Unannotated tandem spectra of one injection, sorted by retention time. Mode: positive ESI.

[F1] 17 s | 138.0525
84.0393:0.03;84.0839:0.07;98.9754:0.07;112.0755:0.02;116.9648:0.04;116.9835:0.06;119.9140:0.03;121.0408:0.12;128.0215:0.07;136.0917:0.03;138.0519:1.00

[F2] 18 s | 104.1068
86.0964:0.21;104.1066:1.00

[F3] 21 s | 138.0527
79.0269:0.06;84.0466:0.02;95.0611:0.08;96.0450:0.03;98.9745:0.03;107.0644:0.04;110.0367:0.04;114.1023:0.04;116.9874:0.06;121.0398:0.09;130.0963:0.04;138.0527:1.00

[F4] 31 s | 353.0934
91.0437:0.07;127.0377:0.08;138.0580:0.07;182.0361:0.20;191.0412:0.23;197.1091:0.07;201.0095:0.10;219.0181:0.17;233.0342:0.08;237.0274:0.06;261.0229:0.06;263.0642:0.37;272.0668:0.15;279.0457:0.13;331.0573:0.06;334.1662:0.07;343.0863:0.06;353.0914:1.00

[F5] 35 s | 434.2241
134.0560:0.13;145.0475:0.17;148.0622:0.16;182.0381:0.16;194.0418:0.15;204.0902:0.22;219.0166:0.16;223.1124:0.13;256.0860:0.13;272.0663:0.23;314.1913:0.13;337.1786:0.18;362.1200:0.13;415.1850:0.21;432.1288:0.17;432.1917:0.23;432.2339:0.21;434.2245:1.00

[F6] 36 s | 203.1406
86.0219:0.17;86.0954:0.24;114.0556:0.19;116.0722:0.17;127.0864:0.12;129.1372:0.21;132.1026:0.15;144.9796:0.12;147.0733:0.14;147.1153:0.10;157.1347:0.15;158.0114:0.14;158.1257:0.12;171.1039:0.13;172.0533:0.12;176.0333:0.11;201.0505:0.11;203.1434:1.00

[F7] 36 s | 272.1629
84.0796:0.13;116.0718:0.15;120.0734:0.13;127.0898:0.25;155.0260:0.13;155.0808:0.21;166.0665:0.12;166.1019:0.18;173.0936:0.16;179.0944:0.13;193.0956:0.31;215.1413:0.17;221.0901:0.13;240.1115:0.33;255.1373:0.21;257.0598:0.13;263.0242:0.19;272.1645:1.00

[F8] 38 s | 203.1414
85.0845:0.09;86.0951:0.25;87.0932:0.09;114.0887:0.13;130.0488:0.14;132.1011:0.20;147.0499:0.11;151.0338:0.11;157.0753:0.16;157.1331:0.14;160.0490:0.10;161.0984:0.10;169.1389:0.14;176.0206:0.11;186.0758:0.18;188.9257:0.10;200.0467:0.16;203.1400:1.00

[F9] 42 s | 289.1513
86.0957:0.10;117.0621:0.09;127.0385:0.08;145.0589:0.08;158.0911:0.10;160.1122:0.17;171.0628:0.08;173.0545:0.07;173.0902:0.10;174.0940:0.07;175.1110:0.11;179.0406:0.08;184.0962:0.12;187.1445:0.11;230.0980:0.14;249.1061:0.09;268.1499:0.08;289.1489:1.00

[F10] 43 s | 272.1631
110.0706:0.23;116.0726:0.42;123.0590:0.18;127.0382:0.13;127.0851:0.13;151.0399:0.21;155.0816:0.14;173.0950:0.34;194.1053:0.18;212.1096:0.18;215.1437:0.18;226.1563:0.18;240.1186:0.18;254.1478:0.21;263.0598:0.15;267.1118:0.18;270.1460:0.20;272.1602:1.00

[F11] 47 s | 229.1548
85.0468:0.06;100.0734:0.07;110.0741:0.07;125.0730:0.06;138.0538:0.11;142.0892:0.06;149.0186:0.07;156.0792:0.07;163.1513:0.05;170.0792:0.07;171.0815:0.06;172.2079:0.05;184.0999:0.15;188.0585:0.06;212.0933:0.26;214.0777:0.06;219.1185:0.09;229.1559:1.00

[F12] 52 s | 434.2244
86.0945:0.26;120.0811:0.16;126.0534:0.24;132.1092:0.14;138.0554:0.14;166.0846:0.44;173.0964:0.12;186.0751:0.18;204.0851:0.22;217.1111:0.15;219.1362:0.29;229.1158:0.13;231.0688:0.13;274.0944:0.30;311.1768:0.13;432.1799:0.46;432.2572:0.17;434.2257:1.00

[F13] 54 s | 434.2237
116.0676:0.11;132.1003:0.11;137.0438:0.11;138.0513:0.11;144.0633:0.11;166.0864:0.40;168.0891:0.10;179.0383:0.11;186.0779:0.13;195.1120:0.13;204.0906:0.22;219.1360:0.17;269.0851:0.12;274.0935:0.31;314.1771:0.13;366.0756:0.10;432.1993:0.19;434.2221:1.00

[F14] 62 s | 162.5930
82.0640:0.98;83.0587:0.45;84.0837:0.44;86.0567:0.24;88.9477:0.42;98.9637:0.48;106.0673:0.27;110.0578:0.26;114.0548:1.00;116.9835:0.24;118.0615:0.29;126.0530:0.30;131.0493:0.17;139.0262:0.48;143.9574:0.29;144.9783:0.21;145.0864:0.48

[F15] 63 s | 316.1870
116.0720:0.20;134.0718:0.13;148.0595:0.15;155.0825:0.15;166.0863:0.15;183.0801:0.12;197.1305:0.13;201.0873:0.22;217.1286:0.19;229.1179:0.26;239.1016:0.13;256.1325:0.14;272.1739:0.30;298.1462:0.18;299.1558:0.34;300.1560:0.13;314.1706:0.60;316.1859:1.00

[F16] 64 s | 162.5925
80.0487:0.37;85.0295:0.38;86.0965:0.67;96.0414:0.98;106.0628:0.41;110.0557:0.40;114.0555:1.00;116.9869:0.57;117.0728:0.43;117.9796:0.40;120.0673:0.43;121.0999:0.52;128.0717:0.44;144.0645:0.38;145.9356:0.44;150.0495:0.43;156.0842:0.73;156.8028:0.33

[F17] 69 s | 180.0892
86.0949:0.11;95.9723:0.04;116.0653:0.03;135.0319:0.02;135.0623:0.04;158.0726:0.04;160.0222:0.02;161.0736:0.03;161.1111:0.03;162.0736:0.03;163.0610:0.03;163.0893:0.03;165.0658:0.05;172.1229:0.09;174.0540:0.03;180.0883:1.00

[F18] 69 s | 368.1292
106.0660:0.20;116.0730:0.15;123.0563:0.32;151.0842:0.28;156.0825:0.18;160.0458:0.58;166.0852:0.26;190.0412:0.20;193.0981:0.21;208.0664:0.16;235.1210:0.69;251.1146:0.19;279.1159:0.18;307.1163:0.40;324.1355:1.00;366.1738:0.23;366.2056:0.16;368.1277:0.22

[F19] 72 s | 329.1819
87.0539:0.09;115.0854:0.07;116.0756:0.15;120.0817:0.60;121.0825:0.09;147.0798:0.10;165.1015:0.12;166.0872:1.00;169.0952:0.11;172.0795:0.10;193.0960:0.14;215.1389:0.45;231.1057:0.07;232.0950:0.11;310.1288:0.30;311.1325:0.09;327.1573:0.15;329.1821:0.60

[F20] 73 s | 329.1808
86.0981:0.09;116.0720:0.21;120.0795:0.48;127.0880:0.11;156.0772:0.08;165.1028:0.12;166.0875:1.00;171.0767:0.08;212.1149:0.09;213.0879:0.16;215.1416:0.36;216.1459:0.09;292.1179:0.21;310.1294:0.37;311.1666:0.09;327.0795:0.16;327.1463:0.09;329.1805:0.49

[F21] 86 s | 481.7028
91.0395:0.35;97.0313:0.27;116.0682:0.16;121.0294:0.42;126.0543:0.37;127.0406:0.19;138.0537:0.25;178.0502:0.21;186.0731:0.18;189.0874:0.44;204.0893:0.78;238.0660:0.18;254.1604:0.20;256.0869:0.30;274.0940:1.00;292.1018:0.67;306.1646:0.58;366.1421:0.17

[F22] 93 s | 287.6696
86.0953:0.67;110.0713:0.24;116.0692:0.41;143.1175:0.50;158.0935:0.18;171.1128:0.17;183.1486:0.22;184.1015:0.18;187.1104:0.73;187.1436:1.00;189.0738:0.16;189.1257:0.30;197.1287:0.24;215.1367:0.28;216.1470:0.16;229.0270:0.46;271.1276:0.30;286.1346:0.49

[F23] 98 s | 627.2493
121.0281:0.09;126.0554:0.09;138.0565:0.06;144.0678:0.07;167.0334:0.09;186.0765:0.11;189.0890:0.07;197.0442:0.15;204.0876:0.21;232.0824:0.06;256.0826:0.07;274.0931:1.00;275.0968:0.12;292.1033:0.45;306.1631:0.08;366.1392:0.05;405.1954:0.06;591.2577:0.06

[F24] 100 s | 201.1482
84.0814:0.05;86.0961:1.00;114.0592:0.05;115.0830:0.08;116.0720:0.14;130.0880:0.07;131.1157:0.05;132.0983:0.08;141.1024:0.08;156.1132:0.12;157.1294:0.07;158.0927:0.13;166.0838:0.06;175.1189:0.79;183.0704:0.06;184.0107:0.05;185.0974:0.05;201.1482:0.52

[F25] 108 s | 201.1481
86.0963:1.00;87.1018:0.06;110.0740:0.02;112.0872:0.02;116.0703:0.05;156.1147:0.03;158.0941:0.05;175.1196:0.36;176.1226:0.02;183.1096:0.02;199.1825:0.04;201.1488:0.35

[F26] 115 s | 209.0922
79.0530:0.06;85.0408:0.04;106.0659:0.47;107.0668:0.08;108.0448:0.04;118.0656:0.18;129.1016:0.06;130.1089:0.06;136.0772:0.05;146.0595:0.17;147.1120:0.08;162.0433:0.05;164.0715:1.00;165.0725:0.18;171.1228:0.04;192.0656:0.73;193.0708:0.06;209.0904:0.81

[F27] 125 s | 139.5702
87.0272:0.20;107.0482:0.08;109.0624:0.07;111.0954:0.06;114.0400:0.07;118.0642:0.07;121.0111:0.06;126.0318:0.06;130.9839:0.06;131.0578:1.00;132.0488:0.12;134.0576:0.06

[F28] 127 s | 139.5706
85.0375:0.06;87.0274:0.08;91.0483:0.09;116.9698:0.11;118.0425:0.08;122.0157:0.06;126.9727:0.09;128.0536:0.06;130.0643:0.08;131.0563:1.00;132.0601:0.20

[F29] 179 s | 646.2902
154.1232:0.39;155.1248:0.14;160.0433:0.80;161.0445:0.08;182.1184:1.00;183.1190:0.13;191.0828:0.11;213.1227:0.20;229.1551:0.05;297.1818:0.77;298.1859:0.11;333.0925:0.06;350.1162:0.43;351.1169:0.12;490.2385:0.06;643.3254:0.08;644.2728:0.06;644.3060:0.05

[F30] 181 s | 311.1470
86.0975:0.36;106.0640:0.36;116.0722:0.48;128.0528:0.28;136.0778:0.20;143.1194:0.16;146.0594:0.22;160.0431:1.00;174.0585:0.46;175.0928:0.14;228.1098:0.18;243.0713:0.14;254.0619:0.13;272.1716:0.30;293.1406:0.15;308.0965:0.20;309.1415:0.22;311.1514:0.31

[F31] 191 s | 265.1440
84.0830:0.11;86.0946:0.12;120.0802:0.08;126.0536:0.06;129.1030:0.06;136.0753:0.11;143.1180:0.06;160.0460:0.06;163.0755:0.09;171.0837:0.05;177.0903:0.20;178.1060:0.11;181.0940:0.05;191.1063:0.06;219.1374:1.00;220.1412:0.22;249.1415:0.06;259.9435:0.06

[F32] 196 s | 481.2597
86.0948:0.07;126.0215:0.07;185.1633:0.06;187.1432:0.19;191.0822:0.07;213.1578:0.09;215.1395:0.15;226.1177:0.07;269.1714:0.05;302.1425:0.05;305.2115:0.14;356.2440:0.14;374.2060:0.14;374.7089:0.06;437.2216:0.06;479.2401:0.07;479.2956:0.05;481.2563:1.00

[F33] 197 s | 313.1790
86.0966:0.23;110.0704:0.22;136.0759:0.19;147.1159:0.18;160.0435:0.20;196.1367:0.29;197.1299:0.23;205.0954:0.15;207.1160:0.20;219.1156:0.15;229.1528:0.17;234.1397:0.27;249.1717:0.29;267.1728:0.20;280.1462:0.24;295.1725:0.16;297.2139:0.15;313.1821:1.00

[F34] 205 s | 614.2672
126.0222:0.23;148.0039:0.15;208.0625:0.11;319.2424:0.13;337.2549:0.36;338.2561:0.17;462.2675:1.00;463.2725:0.36;480.2757:0.30;484.2529:0.17;498.2910:0.36;499.2932:0.15;500.2964:0.10;502.2566:0.12;520.2685:0.26;536.2361:0.18;538.2739:0.10;581.2747:0.25

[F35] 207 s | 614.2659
86.0973:0.14;148.0044:0.17;209.1311:0.14;227.1450:0.14;319.2412:0.18;337.2516:0.19;338.2582:0.11;395.2483:0.12;462.2682:1.00;463.2724:0.25;480.2782:0.43;498.2848:0.64;499.2909:0.26;500.2067:0.12;520.2704:0.39;533.3287:0.15;536.2349:0.20;581.2689:0.17

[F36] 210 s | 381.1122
134.0949:0.07;136.0766:0.04;160.0445:0.06;197.1057:0.04;211.1236:0.04;212.1320:0.06;221.1315:0.05;225.1031:0.05;226.1143:0.04;239.1187:0.05;240.1234:0.04;271.1422:0.13;282.1100:0.04;299.1387:1.00;300.1407:0.21;362.1443:0.04;379.2065:0.04;381.1131:0.11

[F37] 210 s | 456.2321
116.0712:1.00;117.0747:0.06;128.0323:0.06;133.1004:0.05;154.1251:0.06;182.1172:0.15;196.0971:0.06;214.1079:0.07;215.1436:0.09;313.1829:0.07;341.1706:0.23;342.1730:0.07;342.2035:0.05;345.1842:0.08;442.2247:0.05;454.2170:0.07;454.2430:0.05;456.2354:0.12

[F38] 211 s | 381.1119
120.0799:0.03;126.0244:0.04;134.0968:0.04;161.1292:0.03;209.1515:0.04;211.1249:0.05;213.1271:0.05;225.1035:0.08;240.1288:0.03;254.1167:0.03;257.1288:0.03;271.1432:0.06;299.1404:1.00;300.1407:0.12;362.1611:0.14;364.1596:0.03;379.2175:0.04;381.1143:0.08

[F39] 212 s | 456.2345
86.0976:0.03;116.0708:1.00;117.0752:0.04;130.0781:0.03;160.0417:0.03;168.1020:0.03;181.1327:0.03;182.1192:0.06;196.0949:0.04;214.1039:0.09;243.1355:0.03;313.1793:0.06;341.1693:0.43;342.1773:0.07;342.2036:0.04;345.1967:0.03;438.2373:0.03;456.2310:0.10

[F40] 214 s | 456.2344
116.0709:1.00;117.0764:0.10;135.1188:0.04;168.1034:0.03;182.1214:0.03;196.0978:0.04;214.1070:0.12;215.1436:0.08;229.1532:0.05;263.1366:0.06;283.1633:0.05;313.1707:0.06;341.1701:0.42;342.1695:0.05;345.1795:0.04;439.2458:0.03;440.2322:0.03;456.2336:0.08

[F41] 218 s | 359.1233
87.0255:0.05;106.0652:0.23;114.0375:0.09;115.0212:0.06;128.0528:0.04;160.0428:1.00;161.0459:0.07;174.0583:0.10;175.0878:0.04;191.0833:0.08;201.0668:0.06;259.0738:0.04;307.1091:0.05;324.1366:0.31;325.1380:0.07;329.1168:0.04;333.0903:0.19;337.1277:0.12

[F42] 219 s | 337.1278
87.0260:0.07;106.0656:0.18;114.0358:0.09;115.0213:0.09;128.0530:0.07;147.0930:0.05;160.0429:1.00;174.0582:0.10;175.0887:0.06;189.0685:0.05;191.0857:0.04;201.0675:0.09;213.1274:0.05;254.0883:0.07;307.1130:0.04;324.1367:0.22;333.0898:0.24;337.1276:0.10

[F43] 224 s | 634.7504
126.0233:0.27;174.0594:0.14;185.1303:0.13;191.0851:0.23;199.1488:0.20;208.0661:0.19;227.1787:0.15;307.1076:0.14;324.1350:0.33;334.1232:0.12;337.2510:0.24;462.2666:1.00;463.2678:0.47;480.2785:0.45;481.2834:0.18;498.2887:0.35;514.2092:0.20;536.2342:0.14

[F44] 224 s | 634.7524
126.0228:0.13;160.0418:0.12;174.0589:0.14;201.0695:0.11;227.1434:0.12;307.1082:0.12;319.2399:0.17;324.1386:0.42;333.0913:0.14;337.2542:0.29;462.2654:1.00;463.2705:0.38;480.2777:0.72;481.2870:0.13;498.2854:0.47;514.2074:0.16;524.1992:0.16;536.2339:0.13

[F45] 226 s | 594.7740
126.0228:0.36;159.1183:0.09;174.0587:0.09;191.0843:0.09;199.1491:0.08;227.1424:0.08;324.1380:0.31;333.0901:0.11;337.2532:0.33;338.2561:0.09;355.2637:0.10;462.2671:0.88;463.2710:0.29;480.2773:1.00;481.2806:0.34;498.2868:0.37;499.2922:0.09;514.2106:0.15

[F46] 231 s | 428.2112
86.0953:0.06;109.1039:0.05;116.0719:0.14;120.0827:0.05;130.0461:0.06;138.0902:0.11;146.0270:1.00;160.0443:0.05;166.0855:0.18;204.0716:0.06;213.1217:0.23;263.1395:0.05;289.1783:0.07;313.1559:0.13;410.2059:0.09;426.2041:0.09;426.2544:0.06;428.2098:0.56

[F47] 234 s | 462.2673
126.0228:0.38;133.0327:0.20;133.1009:0.21;145.1000:0.20;150.0548:0.26;160.0435:0.36;161.1323:0.20;183.1535:0.24;195.1142:0.18;197.1319:0.17;199.1468:0.21;208.0652:0.19;339.2333:0.19;429.3186:0.17;445.2924:0.21;459.2553:0.25;460.2679:0.18;462.2695:1.00

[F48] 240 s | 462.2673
121.0686:0.13;126.0227:0.13;133.1007:0.23;143.0839:0.13;145.0986:0.19;160.0425:0.29;163.1069:0.26;173.1302:0.16;199.1485:0.23;201.1623:0.13;215.1428:0.15;227.1808:0.19;263.1410:0.16;319.2427:0.14;337.2541:0.28;459.2688:0.16;460.2588:0.26;462.2726:1.00

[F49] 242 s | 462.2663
116.0688:0.13;145.1038:0.13;147.1163:0.12;157.1010:0.12;159.1156:0.12;160.0415:0.23;161.1328:0.23;173.0989:0.12;173.1347:0.13;199.1479:0.22;227.1426:0.15;269.1255:0.12;269.1887:0.13;337.2591:0.16;443.2720:0.14;445.2981:0.12;460.2536:0.16;462.2711:1.00

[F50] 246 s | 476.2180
116.0692:0.06;117.0356:0.07;122.0282:0.04;126.0211:0.07;130.0485:0.05;160.0420:0.06;164.0389:0.21;209.1330:0.04;213.1243:1.00;214.1276:0.10;249.1629:0.07;250.1181:0.04;267.1744:0.22;295.1689:0.04;337.2506:0.04;462.2716:0.05;474.2533:0.04;476.2222:0.07

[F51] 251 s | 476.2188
116.0702:0.10;117.0359:0.07;122.0273:0.05;126.0225:0.11;162.0213:0.06;164.0381:0.07;193.1044:0.05;208.0656:0.05;213.1234:1.00;213.1606:0.05;214.1257:0.13;249.1662:0.06;267.1767:0.11;337.2552:0.11;412.1924:0.06;460.2510:0.04;462.2650:0.21;476.2118:0.05

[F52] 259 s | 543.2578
126.0210:0.13;130.0515:0.11;160.0424:0.17;208.0627:0.16;209.1324:0.11;213.1260:0.12;337.2512:0.29;338.2570:0.12;462.2678:1.00;463.2723:0.27;480.2809:0.35;481.2828:0.14;498.2931:0.17;514.1728:0.18;516.1870:0.58;517.1888:0.17;534.2020:0.50;535.2026:0.17

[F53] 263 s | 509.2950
106.0646:0.02;114.0363:0.02;160.0438:0.16;161.0467:0.02;185.0712:0.02;213.0799:0.03;213.1238:1.00;214.1257:0.14;253.1070:0.03;324.1318:0.03;333.0882:0.04;384.2773:0.02;394.2348:0.03;432.1620:0.03;462.2678:0.07;480.2834:0.03;507.2690:0.03;509.2931:0.10

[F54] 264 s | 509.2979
86.0959:0.04;106.0663:0.10;114.0365:0.07;116.0682:0.05;160.0428:0.37;161.0455:0.05;191.0902:0.04;201.0673:0.09;213.1241:1.00;214.1290:0.09;259.0733:0.04;324.1321:0.05;333.0844:0.07;337.2506:0.05;432.1641:0.04;462.2685:0.08;494.2620:0.04;507.2629:0.05

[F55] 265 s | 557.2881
126.0229:0.18;161.0969:0.05;211.1499:0.03;432.2793:0.17;433.2747:0.06;462.2677:0.21;463.2668:0.06;480.2772:0.05;498.2870:0.05;500.2142:0.07;502.2274:0.03;518.2225:0.10;536.2358:0.07;537.2403:0.04;554.2464:0.77;554.3374:0.03;555.2499:0.24;557.2891:1.00

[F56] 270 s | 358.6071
105.0354:0.11;106.0642:0.20;114.0364:0.11;114.0520:0.06;128.0504:0.11;160.0430:1.00;161.0466:0.10;162.0411:0.12;163.0878:0.08;172.0459:0.07;189.0701:0.09;191.0874:0.06;195.1370:0.06;203.2246:0.32;259.0678:0.06;324.1306:0.08;333.0908:0.09;349.0906:0.06

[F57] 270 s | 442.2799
86.0969:0.07;116.0710:0.11;135.0831:0.07;135.1175:0.07;160.0383:0.08;161.0920:0.10;163.1483:0.07;174.0605:0.07;185.1309:0.09;203.1405:0.08;263.1711:0.08;319.2278:0.07;324.2125:0.08;424.2160:0.09;427.2962:0.09;440.1866:0.07;440.2483:0.10;442.2795:1.00

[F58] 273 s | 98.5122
77.9983:0.25;87.0041:0.40;95.0137:0.22;96.0115:1.00

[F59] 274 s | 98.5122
86.0054:0.17;87.0027:0.60;87.0488:0.08;90.9474:0.13;96.0105:1.00

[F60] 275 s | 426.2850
86.0960:0.08;126.0198:0.09;131.0874:0.11;133.1035:0.12;144.1049:0.11;145.8821:0.09;160.0431:0.14;163.1100:0.11;213.1266:0.10;231.1758:0.08;247.1688:0.12;263.1676:0.11;279.1170:0.09;349.1999:0.09;353.2557:0.08;410.2017:0.08;424.2654:0.20;426.2844:1.00

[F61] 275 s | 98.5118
86.0072:0.21;87.0035:0.85;88.0717:0.04;89.9492:0.08;91.9529:0.08;96.0097:1.00

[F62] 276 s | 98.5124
87.0032:1.00;89.9177:0.06;96.0091:0.66;97.0105:0.20

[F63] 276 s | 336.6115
105.0339:0.19;106.0645:0.22;114.0374:0.14;128.0529:0.18;129.0519:0.06;146.0632:0.06;148.0945:0.06;160.0422:1.00;161.0456:0.07;174.0602:0.21;191.0857:0.11;217.1238:0.06;280.1255:0.05;290.1089:0.06;295.1043:0.07;317.2089:0.05;324.1383:0.35;325.1387:0.06

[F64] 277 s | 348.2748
87.0268:0.11;106.0640:0.23;114.0386:0.12;160.0430:1.00;161.0893:0.09;173.0737:0.11;191.0846:0.09;201.0692:0.17;208.1070:0.13;217.0643:0.16;259.0802:0.15;267.0850:0.08;294.2406:0.16;330.2668:0.13;331.1928:0.08;333.0873:0.34;346.1875:0.07;348.2772:0.74

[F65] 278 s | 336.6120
105.0345:0.06;106.0657:0.12;114.0374:0.12;128.0529:0.06;147.1182:0.07;160.0433:1.00;161.0462:0.06;162.0378:0.06;174.0591:0.17;191.0857:0.09;271.2094:0.05;281.2275:0.10;299.2372:0.41;300.2372:0.07;307.1086:0.07;317.2466:0.24;324.1371:0.29;325.1399:0.05

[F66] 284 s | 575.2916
104.0520:0.05;116.0727:0.05;120.0826:0.16;126.0228:0.08;160.0490:0.04;164.0375:0.05;213.1240:1.00;214.1275:0.08;217.1340:0.05;235.1693:0.06;360.1930:0.24;363.1749:0.05;460.2301:0.06;462.2728:0.05;572.2487:0.05;572.8594:0.06;573.2684:0.23;573.3247:0.09

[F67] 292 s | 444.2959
85.0283:0.08;86.0957:0.05;125.0595:0.05;126.0544:0.04;144.0671:0.03;159.1179:0.05;160.0416:0.05;163.1089:0.04;165.1273:0.03;179.1089:0.05;204.0821:0.04;212.1390:0.03;227.0920:0.08;249.1488:0.03;265.1799:0.03;281.1752:0.04;429.2942:0.04;444.2956:1.00

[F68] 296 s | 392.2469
81.0666:0.16;122.0263:0.20;133.0635:0.13;160.0425:0.35;161.0387:0.12;161.1366:0.25;163.1085:0.26;179.1409:0.13;211.1154:0.13;217.1979:0.16;229.1279:0.12;235.2081:0.23;285.1924:0.19;374.2070:0.18;374.2432:0.28;375.2300:0.15;390.2555:0.22;392.2476:1.00

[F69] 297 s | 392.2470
131.0885:0.20;132.0098:0.25;144.0669:0.23;145.1007:0.21;160.0427:0.40;163.1109:0.17;169.1061:0.19;173.1315:0.18;217.1972:0.17;235.2072:0.17;249.1837:0.17;372.2650:0.27;374.1898:0.17;374.2329:0.29;376.2063:0.19;390.2564:0.18;390.3411:0.22;392.2427:1.00

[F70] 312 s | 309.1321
85.0285:0.16;109.1011:0.10;123.0451:0.09;127.0577:0.09;130.0692:0.09;139.0219:0.10;162.1128:0.25;163.1086:0.12;193.1274:0.10;203.2273:0.11;246.1530:0.12;247.1697:0.10;274.0896:0.14;277.1429:0.12;296.1375:0.16;303.9600:0.11;305.9873:0.10;309.1317:1.00

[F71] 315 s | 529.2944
85.0274:0.13;122.0271:0.10;130.0479:0.12;147.1173:0.11;149.0970:0.07;160.0432:0.16;161.0951:0.09;161.1311:0.07;163.1103:0.07;165.0929:0.08;214.0909:0.09;235.1664:0.07;307.1863:0.11;311.2136:0.06;503.7186:0.08;527.1971:0.08;527.2888:0.09;529.2960:1.00

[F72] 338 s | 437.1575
106.0649:0.26;114.0371:0.11;118.0649:0.05;130.0677:0.05;160.0433:1.00;161.0457:0.07;162.0386:0.05;173.0727:0.06;175.0872:0.14;187.0871:0.08;201.0680:0.06;215.0845:0.05;259.0682:0.12;304.1092:0.04;333.0930:0.26;382.1780:0.07;405.1591:0.05;437.1577:0.21

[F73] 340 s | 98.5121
86.0022:0.08;87.0049:0.37;90.9463:0.04;90.9746:0.06;95.0121:0.09;96.0089:1.00

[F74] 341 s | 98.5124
87.0041:0.98;87.0340:0.05;88.0231:0.08;90.9487:0.06;96.0081:1.00

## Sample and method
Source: Mus musculus
Acquired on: maXis
Preparation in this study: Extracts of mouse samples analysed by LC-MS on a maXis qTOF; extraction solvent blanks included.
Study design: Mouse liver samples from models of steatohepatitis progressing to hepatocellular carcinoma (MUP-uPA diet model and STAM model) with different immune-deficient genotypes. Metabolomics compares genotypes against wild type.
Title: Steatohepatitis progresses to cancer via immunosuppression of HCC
